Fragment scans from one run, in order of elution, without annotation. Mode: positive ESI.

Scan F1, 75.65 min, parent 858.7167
strong (>30%): 184.0534
medium (5-30%): 840.8552 185.0810 841.7588 839.7490
weak (<5%): 593.5713 717.9741 675.8142 746.8265 673.5900 186.0866 849.6398 818.8273 829.1084 822.1185 824.1943

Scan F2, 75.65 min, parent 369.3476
strong (>30%): 369.3469 327.0737
medium (5-30%): 161.1304 147.1148 135.1150 109.0999 175.1457 215.1764 259.2386 149.1304 243.2075 95.0844 257.2230 203.1765 189.1612 123.1153 287.2696 121.0996 273.2540 163.1461
weak (<5%): 233.2232 229.1917 247.2387 217.1920 107.0840 201.1606 205.1922 133.0995 219.2078 137.1306 111.1155 97.1001 119.0841 179.1767 245.2229 106.0850

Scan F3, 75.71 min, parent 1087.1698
strong (>30%): 719.8610 1060.6240 1001.3263 865.8480 833.7151 1043.3213 1026.6697 974.8704 804.5602 1069.0739 1015.8145 1050.0719 1052.4967 646.9020
medium (5-30%): 609.5686 842.4722 1069.8223 678.6609 1041.1963 830.5781 954.7941 1048.2401 929.6709 944.2457 978.3718 890.9695 1038.3210 1051.2593 749.7327 304.0389 819.3361

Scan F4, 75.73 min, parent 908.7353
strong (>30%): 849.7407 184.0510 890.5549 848.7278 607.6525
medium (5-30%): 891.6803 881.2468 840.0504 592.6719 899.1132 626.8048 594.5548 823.6838 892.4650 635.7545 357.1669 873.0488 704.4644 852.5665 868.1586 870.4227 654.5538 628.7071 416.9713 875.3228 810.5795 625.6125 476.2709 814.7419 565.7253 869.2112 371.0944 427.1252 555.2823 809.0559 719.4706

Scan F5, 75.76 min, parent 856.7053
strong (>30%): 184.0040
weak (<5%): 838.9277

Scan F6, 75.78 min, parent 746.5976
strong (>30%): 183.9989
medium (5-30%): 605.5721 547.2800 729.6062 727.8191
weak (<5%): 728.8024

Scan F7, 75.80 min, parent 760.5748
strong (>30%): 184.0399
medium (5-30%): 743.6896 742.7747 547.4364
weak (<5%): 280.9713 505.2360 504.5250 503.2722 702.5266 619.6781 741.8553

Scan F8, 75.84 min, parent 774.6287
strong (>30%): 183.9912
medium (5-30%): 756.5466
weak (<5%): 731.2913 390.3271 740.0562 757.3512 739.3518 714.4263 470.3482

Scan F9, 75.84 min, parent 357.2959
strong (>30%): 115.0375
medium (5-30%): 287.0029 332.9328 314.9203 286.8928 350.9393 95.0835 269.0000 133.0475 123.0781 339.1870 339.2647 121.0995
weak (<5%): 138.1308 263.0144 241.9956 265.7497 91.0528

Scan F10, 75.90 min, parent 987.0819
strong (>30%): 969.8499 968.6643
medium (5-30%): 927.7603 603.5997 926.8629 687.7602 970.5911 951.9958 560.4738 389.9502 424.1318 573.5753 685.8398 928.9485 828.8700 575.5569 826.7648 948.0365 686.9150 853.7756 464.5201 888.2866 950.9692
weak (<5%): 550.5172 618.8047 953.4814 787.7776 900.0208 471.2670 978.4967 631.3453 329.9864 413.9443 701.6389 341.2151 643.0042

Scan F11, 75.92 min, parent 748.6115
strong (>30%): 184.0295
medium (5-30%): 730.6273 364.2533 731.6445 385.3018
weak (<5%): 184.9772 563.6643 607.6342 712.6707 729.7599 705.7836

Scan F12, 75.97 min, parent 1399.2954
strong (>30%): 1383.3074 1381.7046 1340.0167 1128.1945
medium (5-30%): 878.8883 798.5469 895.1437 1347.6738 700.2238 886.9916 1336.9974 1368.1714 1184.3591 1318.1750 1122.2451 1314.9346 881.9271 1343.5872 929.8088 1349.0288 626.5843 997.1940 1384.8118 1371.5160 1303.1964 619.3477 663.8847 425.4035 866.7981 491.7103 390.0225 1392.8859 1357.9131 860.9677 1153.6407 756.7187

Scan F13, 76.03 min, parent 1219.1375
strong (>30%): 917.9111
medium (5-30%): 1201.4874 1177.2056 1183.2178 1159.5923 505.5581 1142.5813 819.6831 1169.2972 1200.5457 1175.2418 1173.3160 1158.5470 1029.1271 1108.4543 520.2305 889.8850 683.8119 1203.0116 962.6478 923.2821 729.8486 488.0247 1161.0513 1174.1835 648.7548
weak (<5%): 1162.3040 309.2892 542.0138 1009.1940 1018.8058 622.4921 1065.5248 928.8566 1020.1494 1154.3953

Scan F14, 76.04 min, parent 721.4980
strong (>30%): 184.0365
medium (5-30%): 703.2821 185.0633 661.4724 704.1060
weak (<5%): 537.6116 663.4077 580.5494 685.5892 595.5375 686.6135 675.6990 641.5431 704.7695 575.6282 561.3529 482.5518 632.5989

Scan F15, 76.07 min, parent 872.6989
strong (>30%): 184.0143
medium (5-30%): 855.7765 855.0432 854.3121 575.6093 599.6125 608.6112 737.4978
weak (<5%): 577.7245 504.3972 687.6384 839.9672 185.0340 602.3501 492.3929 813.8730 812.9272 827.3097 837.8337 590.5594 838.9915 812.0037 726.7197 841.0345 844.5112 382.0977 700.7987 739.4689 833.1426 629.5753 847.0618 801.6240 733.0919 775.1503 408.3864

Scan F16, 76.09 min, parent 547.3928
strong (>30%): 305.1341 193.0103
medium (5-30%): 263.0145 133.0843 121.0630
weak (<5%): 109.1002 248.2062 123.1149 224.9740 165.0895 95.0848 111.1156 135.1143 292.2311 467.2039 298.0888 206.9694

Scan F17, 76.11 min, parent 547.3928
strong (>30%): 305.1356 435.2654 530.4376
medium (5-30%): 529.4973 323.1505 489.2692 487.1690 417.0597
weak (<5%): 538.6931 528.7465 361.3405 531.1965

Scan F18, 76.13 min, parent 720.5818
strong (>30%): 184.0079
medium (5-30%): 702.5482 703.5541
weak (<5%): 580.2599 660.5541 482.3592 605.6688

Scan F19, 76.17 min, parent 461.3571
strong (>30%): 443.3589 289.1953 401.0642 303.1693 444.2904
medium (5-30%): 452.4453 403.3104 141.1318 440.0356 307.1277 375.3846 383.3122 373.2870 155.1860 405.2626 371.3758 434.3245 99.0060 321.2241 359.7785 343.3710 315.2737 404.3544 416.2426 377.9505 327.2049 347.3730 188.0114 219.1832 288.0629 433.4834 355.3647
weak (<5%): 384.2502 387.1577 445.1191 266.2745

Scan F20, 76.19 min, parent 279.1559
strong (>30%): 261.2031 205.1035
medium (5-30%): 233.2562 262.2108 148.9980 167.0012 234.7674 197.2129 243.2135 237.1396 161.1088 149.8779 236.2500 221.1360 251.1129
weak (<5%): 169.0532 122.9750 165.1299 250.1369 196.0851 218.9997 150.9924 183.1393 219.8267

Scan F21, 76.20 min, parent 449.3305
strong (>30%): 431.3938 389.2236
medium (5-30%): 391.2276 291.1684 432.3516 407.2997 393.1712 142.1153 403.3951 308.2572 309.1975 290.2060 85.1110 377.4087 417.2502 404.1970 421.4149 433.2079 100.0368 413.4034
weak (<5%): 405.1435 392.1703 419.7586 151.1466 357.2315 414.3240 178.9960 301.2832 415.1818 390.1978 335.1515 331.1689 362.3191 322.3421 109.1166 127.1156

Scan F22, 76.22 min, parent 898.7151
strong (>30%): 184.0182 881.8363 601.7448 881.0651 880.2018
medium (5-30%): 839.7507 599.5858 785.6241 492.4609 786.7408 840.7102 796.6471 863.1669 577.5768 821.9299 603.7164 861.6836 485.3412 270.8265 520.5867 867.1943 852.4685 425.3733 555.6554 838.5546 868.3030 866.3011 804.2292 469.4637 837.7802 883.4244 857.2190 494.4489 616.6169 827.7808
weak (<5%): 387.3923

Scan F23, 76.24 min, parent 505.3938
strong (>30%): 487.4344 488.3414
medium (5-30%): 447.2129 469.5689 446.1980 445.2904 428.4308 460.3292 462.7930 470.4572 497.4632 459.3932 411.2943 282.1648 373.4575 433.3680 265.2738
weak (<5%): 429.3539 268.3007 489.4142 386.3539 448.4967 251.1900 435.3797 496.4590 455.3749 388.2090 395.3404 269.3185 406.4675 271.2767 313.3881 301.0995 292.9474 215.2581 266.9552

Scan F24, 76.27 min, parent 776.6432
strong (>30%): 184.0153
medium (5-30%): 748.7031 759.4114 758.2479 186.1216
weak (<5%): 732.3521 591.3444 538.8646 714.7544 740.9368 509.9694 351.1385 702.8026 395.4273 651.4974 697.7119 587.0955 618.2637 678.3103 773.2100 533.5568 590.5092 561.4724 512.4067 428.1130 415.1372

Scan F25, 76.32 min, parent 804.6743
strong (>30%): 184.0151
weak (<5%): 786.5831 591.3987 185.0859 747.1028

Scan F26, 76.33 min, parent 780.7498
strong (>30%): 184.0709 146.9800
medium (5-30%): 420.3857 383.1124 273.1697 535.9573 386.4286 542.5082 122.8555 94.0502

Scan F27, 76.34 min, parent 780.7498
strong (>30%): 721.5598 762.5122 597.6064 763.5845
medium (5-30%): 772.3181 748.5045 639.6749 675.5574 668.5598 519.3521 720.5870 301.2650 682.8264 744.5072 737.8314 698.3383 458.2479 722.3590 392.2655 607.7900 368.2333 591.8585 754.0156 760.9438 755.8455 399.2397 749.9142 598.5385 270.1802 618.5612 751.1835 364.3796 294.2414 509.6564 420.3416
weak (<5%): 338.1884

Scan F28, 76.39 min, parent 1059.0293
strong (>30%): 1041.0248 1015.1510 997.9658 852.5629 574.5944 593.7166 521.5497 875.4967 826.9044 611.4095 998.5990 565.4530 523.4462 984.9038
medium (5-30%): 1022.7133 882.9318 371.1492 675.4535 817.7599 663.4330 602.4783 830.5046 753.5432 336.0604 1033.0377 604.1147 341.0679 389.9599 217.7622 880.4294 905.1632

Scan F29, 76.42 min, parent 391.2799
strong (>30%): 279.0840 148.9715
medium (5-30%): 113.1100 166.9756 261.2090
weak (<5%): 373.2554

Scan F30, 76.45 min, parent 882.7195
strong (>30%): 184.0105
medium (5-30%): 823.7955 822.6870 770.8838 864.8905 864.1484
weak (<5%): 865.7761 594.4973 642.6238 616.5190 699.8430 504.4868 599.6315 598.2869 841.8553 804.7179

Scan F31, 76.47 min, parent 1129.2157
strong (>30%): 1111.3419 1094.5098 903.2437 471.4337 1028.2758 1017.9779 946.5905 1107.6010 877.5585 1095.1650 1100.3403
medium (5-30%): 760.7085 599.7666 802.0388 1089.4214 767.6199 1076.4825 1069.6384 506.5414 862.0248 790.6506 794.7805 726.3741 502.5078 987.1400 744.4554 1102.1351 918.9507 469.0897 840.7406 966.9054 816.2073 397.4062 830.6167 496.7341 513.1024

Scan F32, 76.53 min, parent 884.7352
strong (>30%): 184.0297
medium (5-30%): 866.9271 772.7352 826.5386 185.0232 824.5322 866.1030
weak (<5%): 823.8162 701.7341 799.9226 841.8480 394.4101 504.4800 699.7268 867.8772 601.6143 854.4468 849.7955 838.8093 796.7673 754.7991 701.0739 628.5934 186.0996

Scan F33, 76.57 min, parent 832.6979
strong (>30%): 184.0070
medium (5-30%): 185.0817 815.5508 814.6284 773.6428 185.9859 355.1264
weak (<5%): 772.5393 709.0504 790.3527 464.2760 691.8235 824.3762 494.5089 298.2441 378.0884 649.7079 789.4561 471.5759 805.0232 635.6415

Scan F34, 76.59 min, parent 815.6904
strong (>30%): 183.9904 797.8292
medium (5-30%): 798.6222 756.6112 755.5217 772.8015 771.8119 734.9650 559.5993 595.3875 727.7913 717.8440 757.8152 592.3159 645.3929 609.1768 777.0073 765.7999 783.0211 637.5004 537.6481 762.5239 612.4744 573.5323
weak (<5%): 754.7383 652.3163 785.8260 684.3839 698.6282 784.9634 185.1110 596.7505 791.9829 783.9279 683.5510 780.5430

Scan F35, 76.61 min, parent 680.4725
strong (>30%): 662.5682 663.5177 624.4601
medium (5-30%): 621.8201 620.3810 661.7642 603.5077 647.9839 622.6357 309.3128 645.3071 385.4319 636.5270 424.3170 614.8975 646.0573 619.5202 469.3931 644.4916 671.0151 311.2790 552.4780 658.2538 588.2996 199.1077 604.7166 634.4791 653.3996 547.6256 297.2670 582.5201 608.5046
weak (<5%): 626.8793 508.2974 616.5677 536.4206

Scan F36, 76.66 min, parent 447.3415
strong (>30%): 289.0769 141.1252 307.1707
medium (5-30%): 429.4095 99.1342 389.1884 85.1159 430.2655 387.1504 149.0516
weak (<5%): 321.2784 405.3265 438.2323

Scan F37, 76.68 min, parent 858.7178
strong (>30%): 183.9845
medium (5-30%): 185.0204 841.6417
weak (<5%): 594.5930 717.8276 840.9999 186.0344 840.1615

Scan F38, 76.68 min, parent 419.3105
strong (>30%): 149.0213
medium (5-30%): 135.0786 109.1007 123.1153 361.1689
weak (<5%): 360.8340 359.0404 121.0995 111.1163 97.0998 123.0789 196.9606 95.0843 264.9840 187.9752 371.8308 395.8676 194.8003 177.1256 163.1471 131.8587 174.1165 401.2487

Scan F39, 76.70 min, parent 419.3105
strong (>30%): 275.0980 127.1033 293.1693
medium (5-30%): 401.2953 402.3466 148.9967 359.1487
weak (<5%): 361.3022 376.8677 221.2563 377.7509 167.1651 363.0008 303.0717

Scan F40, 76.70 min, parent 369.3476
strong (>30%): 369.3469
medium (5-30%): 327.0737 161.1304 147.1149 135.1151 109.0999 175.1459 259.2387 243.2075 149.1306 215.1767 203.1768 95.0845 189.1612
weak (<5%): 257.2231 287.2694 233.2233 121.0997 123.1154 163.1460 273.2539 229.1919 205.1921 247.2388 219.2078 201.1609 111.1156 217.1922 97.1000 133.0995 107.0842 137.1309 119.0842 177.1621 245.2232 179.1771

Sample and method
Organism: Homo sapiens
MS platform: LTQ Orbitrap Velos
Strain: Calu-3
Treatment: mock infection
Extract: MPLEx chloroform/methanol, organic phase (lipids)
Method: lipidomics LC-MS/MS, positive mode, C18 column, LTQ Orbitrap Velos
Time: 7 h
Material: cultured lung cells, lipid extract
Project: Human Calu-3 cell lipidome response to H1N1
